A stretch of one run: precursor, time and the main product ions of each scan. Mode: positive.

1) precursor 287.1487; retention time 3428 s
# ProductMz,Relative intensity
54.9410,0.190
56.9561,0.162
62.9571,0.195
69.0360,0.525
83.0991,0.164
98.9530,0.843
110.9921,0.310
160.8300,0.261
161.8710,1.000
162.9460,0.218
171.8570,0.196
217.8530,0.441
218.2201,0.166
219.9220,0.162
235.8921,0.166
245.9330,0.205
269.0591,0.437
270.9740,0.147

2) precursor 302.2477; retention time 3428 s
# ProductMz,Relative intensity
54.9210,0.092
56.9910,0.117
80.9520,0.036
85.0730,0.062
95.0850,0.037
99.0431,1.000
102.0371,0.050
104.9480,0.045
123.1371,0.059
141.0060,0.057
145.0070,0.023
163.0140,0.054
213.0340,0.106
214.0800,0.024
215.9670,0.032
242.9730,0.025
256.1680,0.039
284.1230,0.024

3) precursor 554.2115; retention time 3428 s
# ProductMz,Relative intensity
148.8861,0.300
220.9561,0.532
222.0150,0.303
223.0700,0.860
225.0301,0.240
226.9980,0.761
239.0711,0.550
240.0601,0.458
241.0261,1.000
242.1120,0.237
297.2451,0.292
299.1040,0.641
301.0321,0.447
354.9950,0.241
356.9631,0.579
371.1820,0.321
373.2121,0.508
427.7501,0.334

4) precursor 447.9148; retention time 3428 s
# ProductMz,Relative intensity
90.9980,0.190
99.0011,1.000
149.1300,0.416
149.9480,0.124
208.9100,0.600
211.0541,0.100
225.1500,0.128
226.0110,0.119
318.7750,0.419
320.0620,0.180
320.7991,0.376
344.1060,0.104
360.1190,0.124
360.9830,0.159
361.2960,0.156
361.8960,0.558
362.2990,0.181
430.7261,0.122

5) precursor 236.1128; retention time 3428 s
# ProductMz,Relative intensity
55.9690,0.237
56.9641,0.820
58.0190,0.285
58.8880,0.078
76.9381,0.105
95.0580,0.466
104.0510,0.261
133.1230,0.065
140.9590,0.612
148.8111,0.065
158.8630,0.078
176.0190,0.061
179.0770,0.152
180.0990,0.610
192.0921,0.067
208.2310,0.071
218.1301,0.098
218.9900,1.000

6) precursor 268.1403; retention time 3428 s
# ProductMz,Relative intensity
70.8941,0.212
95.0550,0.208
101.0311,0.157
108.9800,0.276
130.8470,0.182
141.8650,0.286
147.0641,0.412
150.9160,0.244
165.8490,0.271
180.0950,0.195
185.8041,0.200
194.1060,0.242
196.7680,0.375
199.0320,0.185
208.0171,0.190
210.8890,1.000
211.1980,0.456
222.1131,0.190

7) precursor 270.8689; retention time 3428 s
# ProductMz,Relative intensity
56.9530,0.395
68.9521,0.714
71.0160,0.304
81.0720,0.437
84.9791,0.285
88.0501,0.622
99.1200,0.464
100.0920,0.418
123.1291,0.340
130.0300,0.391
142.1320,1.000
145.1390,0.299
159.0390,0.287
199.8411,0.316
201.1850,0.488
211.2251,0.381
228.8591,0.936
253.1191,0.491

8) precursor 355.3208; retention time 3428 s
# ProductMz,Relative intensity
56.9770,0.049
71.0580,0.020
73.0181,0.561
75.0611,0.023
83.0260,0.021
91.0451,0.730
111.0541,0.027
198.9351,0.027
268.8900,0.124
284.9700,1.000
337.3031,0.021
339.1260,0.023

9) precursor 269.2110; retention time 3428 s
# ProductMz,Relative intensity
54.9641,0.263
57.0150,0.069
69.0750,0.031
81.0300,0.028
84.9501,0.035
95.0610,0.023
97.0080,0.029
99.1050,1.000

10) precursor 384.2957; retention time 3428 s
# ProductMz,Relative intensity
56.9470,0.502
58.9590,1.000
70.9910,0.184
83.0770,0.157
95.0251,0.145
111.0841,0.153
112.9940,0.156
124.9071,0.175
140.8460,0.167
175.1431,0.179
193.0600,0.281
210.1950,0.241
230.2361,0.148
284.3470,0.164
338.0930,0.387
349.1610,0.135
366.3080,0.173
366.8170,0.170

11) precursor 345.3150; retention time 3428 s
# ProductMz,Relative intensity
56.9220,0.270
68.9830,0.231
97.1220,0.353
102.0081,0.208
135.1570,0.564
142.1170,0.404
147.1260,0.237
163.1771,0.243
177.0791,0.232
179.0000,0.198
206.9560,0.287
215.1330,0.301
222.0430,1.000
233.0190,0.226
247.0381,0.262
260.9761,0.214
327.1370,0.331
327.8651,0.279

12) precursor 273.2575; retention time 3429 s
# ProductMz,Relative intensity
57.0120,0.255
68.9760,0.401
70.9911,0.191
84.9801,0.316
95.0921,0.436
109.1171,0.234
132.9630,0.159
147.0981,0.169
149.0110,0.173
158.9510,0.201
162.9181,0.184
175.0780,0.512
187.0050,0.251
195.0351,0.135
199.1471,0.158
230.8810,0.179
255.1601,1.000
255.8950,0.156

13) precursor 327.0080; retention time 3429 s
# ProductMz,Relative intensity
56.9010,0.040
67.0011,0.044
85.0051,0.042
90.9641,0.083
97.1080,0.043
98.9630,0.220
138.9931,0.041
153.0030,0.033
153.9810,0.055
215.8770,0.050
221.0101,0.985
224.9460,0.234
226.9501,0.066
229.2600,0.039
230.0790,0.045
234.0011,0.098
239.0950,1.000
251.8890,0.045

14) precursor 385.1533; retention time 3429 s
# ProductMz,Relative intensity
91.0890,0.234
148.9270,0.349
161.9420,0.681
166.9800,0.245
171.9220,0.234
173.9790,0.221
218.0760,0.307
220.0410,0.265
223.0801,0.404
225.0961,0.471
226.0120,0.346
226.9570,1.000
240.9971,0.500
245.0721,0.205
245.9510,0.735
262.9480,0.275
263.9861,0.280
300.9980,0.449

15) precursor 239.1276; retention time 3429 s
# ProductMz,Relative intensity
54.9870,0.074
56.9731,0.186
58.9041,0.098
69.0350,0.084
71.1040,0.069
73.0240,0.460
81.0090,0.111
89.0590,0.258
91.0160,0.735
95.0640,0.109
97.0530,0.101
104.9881,0.304
108.9990,0.175
123.1610,0.152
133.0400,0.096
211.0290,0.086
216.0720,0.077
221.0710,1.000

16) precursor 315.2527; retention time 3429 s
# ProductMz,Relative intensity
54.9451,0.854
56.9250,1.000
71.0200,0.335
80.9741,0.345
91.0730,0.592
91.9460,0.303
97.0390,0.355
109.0680,0.274
122.9750,0.341
138.9710,0.363
140.0970,0.930
149.0060,0.520
150.0870,0.459
203.0610,0.344
204.1380,0.580
215.8570,0.528
216.2601,0.337
260.1220,0.283

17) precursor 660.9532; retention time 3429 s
# ProductMz,Relative intensity
86.0600,0.315
294.1100,0.267
377.0130,0.215
384.9260,0.287
412.9820,0.296
427.4290,0.370
427.7740,0.249
434.4220,0.220
445.9470,0.247
454.0270,0.243
454.7060,0.277
470.0661,0.282
471.0610,0.225
497.0140,0.373
538.6470,0.389
555.5681,0.273
620.8210,1.000
644.9440,0.237

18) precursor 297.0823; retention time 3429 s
# ProductMz,Relative intensity
54.9361,0.177
56.9821,0.302
73.0800,0.169
74.0130,0.130
81.0390,0.164
84.0940,0.129
91.0601,0.211
92.0370,0.221
94.9991,0.165
98.9870,0.515
182.0471,0.243
182.9860,0.188
225.1060,0.192
225.8501,0.212
227.0450,1.000
227.9220,0.924
237.7270,0.126
284.0500,0.266

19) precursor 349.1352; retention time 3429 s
# ProductMz,Relative intensity
57.0640,0.162
58.8990,0.069
99.0590,0.069
100.1181,0.072
106.9520,0.052
109.0320,0.042
113.0311,0.082
133.1341,0.057
146.9990,1.000
148.9760,0.238
173.1410,0.044
192.9431,0.047
205.2520,0.045
213.2650,0.052
229.0071,0.680
249.0821,0.059
271.0630,0.107
330.9450,0.124

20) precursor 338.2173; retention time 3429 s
# ProductMz,Relative intensity
56.9331,0.155
69.0180,0.312
94.9750,0.098
101.0430,1.000
104.9731,0.092
110.9440,0.133
120.9431,0.105
122.0650,0.110
122.9620,0.092
127.9870,0.176
176.2150,0.174
210.0040,0.108
236.0300,0.128
243.2591,0.145
250.0790,0.147
294.1660,0.106
303.3220,0.208
309.6981,0.093

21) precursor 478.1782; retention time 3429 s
# ProductMz,Relative intensity
149.0381,0.556
150.8640,0.224
167.0370,0.462
221.0650,0.505
222.1470,0.183
223.1430,0.619
225.0060,0.702
225.7890,0.202
227.0401,0.538
239.0620,0.486
241.0830,0.830
283.1530,0.200
295.2191,0.491
296.1900,0.209
297.0940,0.817
299.0600,0.379
301.0811,0.538
371.1390,1.000

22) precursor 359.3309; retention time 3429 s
# ProductMz,Relative intensity
54.9240,0.081
57.0081,0.022
73.0810,0.059
81.0630,0.038
91.0751,0.023
94.9310,0.022
99.1001,1.000
100.0240,0.321
109.1321,0.038
177.0740,0.050
226.1670,0.030
269.3180,0.021
270.1700,0.113
341.1270,0.039

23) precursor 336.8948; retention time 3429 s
# ProductMz,Relative intensity
58.9181,0.402
83.0151,0.363
86.9771,0.429
101.1330,0.342
120.9780,0.275
157.8530,0.347
182.8321,0.345
223.9780,0.372
225.9060,0.413
241.1520,0.282
249.2771,0.535
268.7880,0.318
277.0250,0.336
291.0261,0.679
291.9130,0.376
309.0030,1.000
319.0481,0.315
320.1510,0.257

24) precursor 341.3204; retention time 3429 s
# ProductMz,Relative intensity
54.8971,0.070
67.0650,0.021
70.9771,0.069
72.9560,0.181
80.9861,0.044
84.9861,0.042
90.9611,0.609
98.9820,1.000
111.0850,0.020
119.1090,0.022
175.0601,0.029
217.8740,0.029
283.0141,0.026
285.2240,0.021
309.1701,0.024
323.2570,0.030
325.0410,0.105

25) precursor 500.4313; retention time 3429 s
# ProductMz,Relative intensity
58.8980,0.188
74.0400,1.000
101.9700,0.301
185.0750,0.084
202.9820,0.149
217.1890,0.125
221.1081,0.157
285.0170,0.155
296.2841,0.110
310.1220,0.084
347.2220,0.116
351.7681,0.087
355.6640,0.136
404.0000,0.101
405.6870,0.109
411.3621,0.090
440.2250,0.097
478.2550,0.094

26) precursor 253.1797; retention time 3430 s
# ProductMz,Relative intensity
56.9061,0.282
81.0401,0.132
83.1110,0.237
92.9050,0.132
95.0291,1.000
137.1261,0.150
138.9410,0.124
140.8841,0.104
141.9190,0.108
145.1400,0.164
177.1920,0.155
180.1930,0.137
181.0951,0.129
195.1551,0.363
198.0920,0.253
210.1170,0.143
226.0611,0.200
236.1380,0.196

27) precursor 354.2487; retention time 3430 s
# ProductMz,Relative intensity
56.9770,0.257
59.0050,0.422
87.0070,1.000
93.1021,0.088
99.9871,0.172
101.0370,0.163
103.0070,0.291
111.1230,0.129
114.9430,0.077
120.1250,0.090
157.8600,0.077
179.9541,0.076
209.8950,0.083
224.9981,0.089
249.2151,0.109
326.3810,0.086
331.9430,0.073
336.1441,0.192

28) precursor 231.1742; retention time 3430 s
# ProductMz,Relative intensity
54.9891,0.342
57.0150,0.597
69.0350,0.646
83.0081,0.303
97.0690,0.487
115.0130,0.335
119.1000,0.396
123.1150,0.316
128.8931,0.338
133.1251,0.781
147.1070,0.867
148.9750,0.390
156.9640,0.680
161.0250,0.680
170.9020,0.483
175.0451,1.000
185.0731,0.323
203.0170,0.877

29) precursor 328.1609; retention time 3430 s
# ProductMz,Relative intensity
99.0270,1.000
163.1161,0.031
174.9630,0.090
176.9160,0.045
211.1131,0.020
221.1300,0.058
222.1070,0.105
225.9451,0.042
238.9410,0.042
239.9621,0.117
268.8370,0.030
269.2861,0.045

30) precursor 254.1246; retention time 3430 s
# ProductMz,Relative intensity
54.9311,0.449
56.9710,1.000
68.9680,0.644
71.0540,0.392
80.9230,0.328
83.0400,0.561
85.0460,0.331
97.0040,0.494
98.9560,0.371
111.1130,0.293
135.0960,0.491
137.0141,0.229
142.0141,0.277
148.9390,0.234
163.0320,0.325
199.1100,0.549
213.0710,0.275
237.2220,0.245

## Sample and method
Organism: Homo sapiens
MS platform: Orbitrap Eclipse
Preparation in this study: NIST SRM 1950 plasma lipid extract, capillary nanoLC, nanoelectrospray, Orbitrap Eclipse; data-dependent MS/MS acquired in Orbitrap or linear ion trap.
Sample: material: plasma (NIST SRM 1950 reference material); method: MS/MS in quadrupole linear ion trap
Dataset: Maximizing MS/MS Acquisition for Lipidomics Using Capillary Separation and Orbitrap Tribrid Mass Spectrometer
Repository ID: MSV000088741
